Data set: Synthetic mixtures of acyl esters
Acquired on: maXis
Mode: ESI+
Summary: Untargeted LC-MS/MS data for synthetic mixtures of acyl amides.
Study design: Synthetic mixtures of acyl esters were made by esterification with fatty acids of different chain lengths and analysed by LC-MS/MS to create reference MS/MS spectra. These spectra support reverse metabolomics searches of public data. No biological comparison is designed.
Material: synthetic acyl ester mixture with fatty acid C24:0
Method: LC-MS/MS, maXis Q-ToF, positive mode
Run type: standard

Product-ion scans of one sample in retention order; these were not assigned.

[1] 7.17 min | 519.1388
m/e: 147.0648, 149.0437, 167.0555, 169.0522, 195.1015, 226.0462, 281.0514, 282.0529, 299.0617, 300.0620, 301.0598, 326.9655, 341.0205, 344.9742, 415.0339, 516.4225, 517.2714, 517.3696
rel. int.: 6, 13, 11, 4, 5, 5, 10, 8, 37, 6, 4, 5, 4, 9, 5, 10, 4, 100

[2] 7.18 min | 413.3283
m/e: 223.0920, 413.3235
rel. int.: 4, 100

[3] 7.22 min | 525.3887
m/e: 181.0803, 183.0589, 205.0842, 237.1084, 271.1640, 272.1719, 282.2761, 298.3430, 356.3553, 383.2868, 522.5971, 523.2573, 523.6036
rel. int.: 7, 5, 7, 6, 43, 6, 6, 6, 7, 8, 100, 7, 41

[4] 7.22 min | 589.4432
m/e: 153.0502, 237.1057, 307.2230, 321.2140, 327.2305, 433.3283, 587.4608, 587.5062, 589.4385
rel. int.: 3, 2, 3, 2, 2, 12, 3, 3, 100

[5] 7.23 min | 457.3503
m/e: 181.0816, 209.0756, 325.1653, 457.3503
rel. int.: 7, 7, 4, 100

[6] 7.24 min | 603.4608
m/e: 181.0842, 207.1373, 251.1612, 252.1685, 317.2052, 349.2381, 391.2791, 392.2789, 405.2969, 406.2988, 419.3116, 420.3118, 433.3318, 434.3332, 447.3532, 448.3520, 600.5349, 601.4423, 601.5010, 603.4600
rel. int.: 2, 1, 9, 1, 3, 3, 7, 2, 6, 2, 10, 4, 3, 2, 2, 1, 2, 2, 2, 100

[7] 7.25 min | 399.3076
m/e: 181.0802, 197.0792, 209.0753, 237.1044, 267.1184, 397.2236, 399.3074
rel. int.: 4, 4, 6, 4, 4, 4, 100

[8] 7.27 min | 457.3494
m/e: 149.1301, 153.1267, 163.1477, 167.1410, 177.1633, 181.1597, 191.1771, 195.1698, 209.1874, 219.2081, 237.2185, 289.2885, 307.2990, 308.3056, 317.2840, 318.2875, 335.2948, 336.2968, 353.3058, 371.3152, 372.3173, 457.3486
rel. int.: 20, 14, 17, 12, 18, 13, 12, 8, 10, 7, 7, 24, 21, 7, 38, 13, 60, 13, 9, 100, 27, 57

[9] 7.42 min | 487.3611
m/e: 267.1247, 485.3529, 487.3598
rel. int.: 4, 4, 100

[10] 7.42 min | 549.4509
m/e: 181.0817, 197.0767, 237.1062, 267.1183, 298.3489, 546.4081, 547.3878, 549.4488
rel. int.: 23, 21, 21, 21, 41, 100, 80, 96

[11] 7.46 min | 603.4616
m/e: 279.1585, 327.2231, 353.1596, 601.2944, 601.4728, 603.4619
rel. int.: 11, 14, 8, 12, 12, 100

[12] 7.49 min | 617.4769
m/e: 179.0677, 197.0788, 321.2394, 349.2355, 350.2340, 363.2500, 413.9788, 419.3189, 433.3293, 434.3384, 447.3384, 455.9903, 461.3614, 475.3789, 475.9973, 477.9879, 540.0072, 549.4523, 558.0264, 615.4657, 615.5378, 617.4772
rel. int.: 2, 3, 2, 4, 2, 5, 2, 5, 9, 3, 2, 2, 4, 2, 2, 2, 7, 3, 2, 2, 2, 100

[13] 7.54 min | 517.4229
m/e: 271.1541, 309.1677, 475.3767, 515.3005, 515.3553, 515.4337, 517.4227
rel. int.: 1, 1, 2, 1, 1, 1, 100

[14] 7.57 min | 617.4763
m/e: 221.1122, 267.1185, 461.3525, 477.9938, 539.9979, 615.4901, 617.4766
rel. int.: 4, 4, 5, 8, 10, 8, 100

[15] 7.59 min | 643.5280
m/e: 195.0960, 209.0799, 321.2365, 322.2449, 323.1478, 345.2752, 489.3928, 490.3906, 641.5280, 641.5956, 643.5253
rel. int.: 5, 6, 36, 10, 4, 7, 8, 4, 5, 5, 100

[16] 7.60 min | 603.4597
m/e: 349.2292, 391.2757, 405.3008, 419.3117, 600.5457, 601.4675, 601.5511, 603.4658
rel. int.: 5, 6, 9, 8, 6, 6, 9, 100

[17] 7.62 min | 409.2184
m/e: 163.0745, 179.0665, 237.1103, 352.1828, 368.3883, 407.1994
rel. int.: 29, 44, 35, 37, 100, 37

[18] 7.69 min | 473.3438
m/e: 209.0774, 471.3035, 471.3654, 473.3448
rel. int.: 5, 7, 5, 100

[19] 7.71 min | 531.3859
m/e: 181.0803, 207.1347, 255.1194, 347.2926, 348.2952, 489.3921, 490.3972, 529.3632, 531.3880
rel. int.: 3, 8, 3, 29, 7, 9, 3, 3, 100

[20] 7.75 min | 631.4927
m/e: 237.1117, 309.2057, 377.2687, 433.3332, 447.3395, 461.3573, 462.3586, 475.3736, 629.4576, 631.4914
rel. int.: 3, 3, 4, 5, 7, 5, 3, 5, 3, 100

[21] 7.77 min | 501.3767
m/e: 181.0822, 191.0643, 209.0743, 499.3612, 501.3749
rel. int.: 5, 5, 5, 5, 100

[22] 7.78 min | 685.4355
m/e: 685.2787, 685.4359
rel. int.: 1, 100

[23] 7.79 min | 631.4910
m/e: 329.1567, 435.3406, 447.3383, 461.3591, 629.5243, 631.4890
rel. int.: 3, 3, 3, 2, 3, 100

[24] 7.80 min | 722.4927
m/e: 439.2018, 440.2075, 495.2638, 496.2684, 497.2714, 551.3275, 552.3302, 553.3344, 607.3925, 608.3957, 609.3984, 663.4542, 664.4579, 665.4608, 685.4366, 686.4404
rel. int.: 8, 2, 38, 13, 3, 45, 14, 3, 39, 12, 2, 24, 12, 3, 100, 19

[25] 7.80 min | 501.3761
m/e: 251.1265, 293.1302, 499.3634, 501.3754
rel. int.: 4, 4, 6, 100

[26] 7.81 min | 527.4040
m/e: 177.0862, 181.0806, 195.1000, 205.1166, 301.2065, 413.3434, 527.3989
rel. int.: 24, 23, 31, 23, 100, 37, 45

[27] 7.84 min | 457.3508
m/e: 165.0544, 267.1134, 455.3407, 457.3517
rel. int.: 9, 5, 6, 100

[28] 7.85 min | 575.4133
m/e: 181.0808, 251.1253, 572.5023, 573.3925, 573.4286, 573.5063, 575.4128
rel. int.: 4, 3, 4, 6, 5, 5, 100

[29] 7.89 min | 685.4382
m/e: 177.0873, 193.0854, 195.0993, 197.0809, 237.1128, 323.1481, 379.1814, 487.3747, 501.4065, 683.5906, 685.4362
rel. int.: 6, 6, 12, 9, 7, 7, 6, 13, 14, 7, 100

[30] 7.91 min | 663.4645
m/e: 193.0874, 197.0796, 351.2256, 439.2062, 495.2673, 551.3331, 661.5274, 663.4668
rel. int.: 6, 11, 5, 10, 6, 6, 9, 100

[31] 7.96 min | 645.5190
m/e: 207.1389, 209.0734, 321.2007, 321.2401, 377.2743, 391.2815, 392.2840, 433.3242, 447.3426, 448.3512, 461.3692, 603.4625, 643.3563, 643.5692
rel. int.: 26, 29, 54, 81, 50, 100, 29, 61, 37, 44, 63, 34, 27, 29

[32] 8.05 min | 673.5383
m/e: 177.0865, 305.2400, 349.2336, 461.3600, 462.3618, 463.3754, 475.3763, 476.3763, 489.3931, 490.3863, 503.4069, 517.4267, 670.5687, 671.5203, 673.5374
rel. int.: 2, 2, 5, 18, 6, 2, 15, 8, 11, 3, 6, 4, 2, 16, 100

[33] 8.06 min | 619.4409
m/e: 195.0935, 295.1466, 351.2198, 415.9744, 477.9900, 540.0047, 617.3339, 617.4295, 617.5104, 619.4399
rel. int.: 4, 4, 8, 5, 4, 5, 4, 6, 7, 100

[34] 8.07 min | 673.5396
m/e: 195.0931, 239.0889, 239.1237, 249.1506, 327.1487, 349.2351, 350.2335, 461.3621, 462.3611, 475.3749, 476.3727, 489.3924, 671.5234, 671.5985, 673.5405
rel. int.: 4, 3, 3, 3, 3, 10, 5, 23, 6, 12, 3, 6, 27, 3, 100

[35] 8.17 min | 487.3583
m/e: 267.1112, 485.2754, 485.3367, 487.3610
rel. int.: 2, 2, 3, 100

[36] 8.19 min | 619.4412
m/e: 155.0676, 193.0844, 251.1245, 252.1287, 383.2892, 505.4211, 506.4236, 507.4267, 540.0157, 617.4417, 617.4934
rel. int.: 8, 5, 100, 11, 4, 82, 27, 7, 6, 5, 4

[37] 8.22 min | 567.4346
m/e: 195.0979, 229.1163, 230.1193, 383.2901, 384.2926, 565.3393, 567.4362
rel. int.: 3, 100, 14, 6, 3, 3, 75

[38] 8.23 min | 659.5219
m/e: 323.1465, 405.3009, 447.3396, 448.3488, 461.3579, 462.3667, 475.3819, 476.3781, 657.5150, 657.5895, 659.5248
rel. int.: 2, 3, 4, 2, 5, 2, 4, 2, 2, 2, 100

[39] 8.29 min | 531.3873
m/e: 529.2503, 531.3884
rel. int.: 5, 100

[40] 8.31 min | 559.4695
m/e: 347.2954, 559.4692
rel. int.: 7, 100

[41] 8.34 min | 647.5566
m/e: 181.0944, 237.1075, 323.2535, 377.2648, 391.2737, 405.3008, 419.3118, 433.3318, 447.3444, 461.3627, 645.5073, 647.5542
rel. int.: 2, 3, 7, 4, 2, 3, 4, 3, 6, 12, 100, 24

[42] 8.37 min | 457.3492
m/e: 183.0580, 237.1076, 457.3505
rel. int.: 5, 5, 100

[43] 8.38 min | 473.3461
m/e: 471.2906, 471.3329, 473.3431
rel. int.: 4, 7, 100

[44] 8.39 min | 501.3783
m/e: 183.0619, 235.1296, 501.3748
rel. int.: 4, 4, 100

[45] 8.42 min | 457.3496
m/e: 179.0688, 237.1067, 455.3442, 457.3510
rel. int.: 4, 5, 6, 100

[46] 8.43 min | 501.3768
m/e: 251.1246, 295.1547, 501.3784
rel. int.: 5, 5, 100

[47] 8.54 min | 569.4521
m/e: 193.0831, 201.0830, 237.1118, 295.1524, 315.2254, 413.3370, 414.3398, 567.4949, 569.4545
rel. int.: 5, 10, 5, 5, 24, 100, 32, 5, 18

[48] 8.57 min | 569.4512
m/e: 201.0846, 413.3364, 414.3401, 415.3424, 569.4505
rel. int.: 8, 100, 30, 4, 23

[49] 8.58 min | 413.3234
m/e: 165.0872, 181.0881, 221.1133, 411.2340, 413.3241
rel. int.: 6, 6, 6, 8, 100

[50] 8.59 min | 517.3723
m/e: 193.0856, 237.1091, 515.3627, 517.3693
rel. int.: 4, 5, 5, 100

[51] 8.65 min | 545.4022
m/e: 487.4088, 543.3880, 545.4020
rel. int.: 5, 12, 100

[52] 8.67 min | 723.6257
m/e: 181.0807, 211.0915, 223.0937, 337.1635, 383.2860, 385.3048, 386.3090, 685.4280, 721.5034, 723.6264
rel. int.: 3, 3, 4, 3, 5, 42, 5, 5, 9, 100

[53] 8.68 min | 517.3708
m/e: 349.1808, 515.3079, 515.3713, 515.4526, 517.3716
rel. int.: 3, 4, 7, 5, 100

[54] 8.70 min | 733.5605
m/e: 197.0764, 251.1265, 365.1951, 366.2027, 505.4182, 506.4274, 619.4957, 620.4934, 621.5074, 733.5612
rel. int.: 3, 19, 15, 4, 7, 6, 20, 9, 2, 100

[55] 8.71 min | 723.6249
m/e: 293.1343, 383.2913, 384.2930, 385.3049, 386.3082, 721.4017, 721.4442, 721.4982, 723.6265
rel. int.: 3, 4, 2, 48, 9, 3, 3, 5, 100

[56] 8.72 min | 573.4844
m/e: 531.4369, 573.4852
rel. int.: 6, 100

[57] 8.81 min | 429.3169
m/e: 427.3060, 429.3196
rel. int.: 7, 100

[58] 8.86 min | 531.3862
m/e: 183.0651, 193.0809, 513.2858, 529.2949, 529.3881, 529.4299, 531.3859
rel. int.: 2, 3, 2, 2, 3, 4, 100

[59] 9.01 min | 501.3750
m/e: 237.1083, 305.1548, 501.3720
rel. int.: 8, 6, 100

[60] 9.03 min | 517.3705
m/e: 515.2886, 515.3561, 515.4288, 517.3679
rel. int.: 4, 10, 6, 100

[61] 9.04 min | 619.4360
m/e: 193.0824, 540.0015, 617.4462, 617.5820, 619.4388
rel. int.: 4, 8, 8, 5, 100

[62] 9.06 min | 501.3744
m/e: 237.1125, 295.1511, 499.3654, 501.3739
rel. int.: 7, 5, 10, 100

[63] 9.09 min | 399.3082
m/e: 181.0837, 195.0941, 209.0821, 237.1117, 399.3072
rel. int.: 8, 6, 5, 4, 100
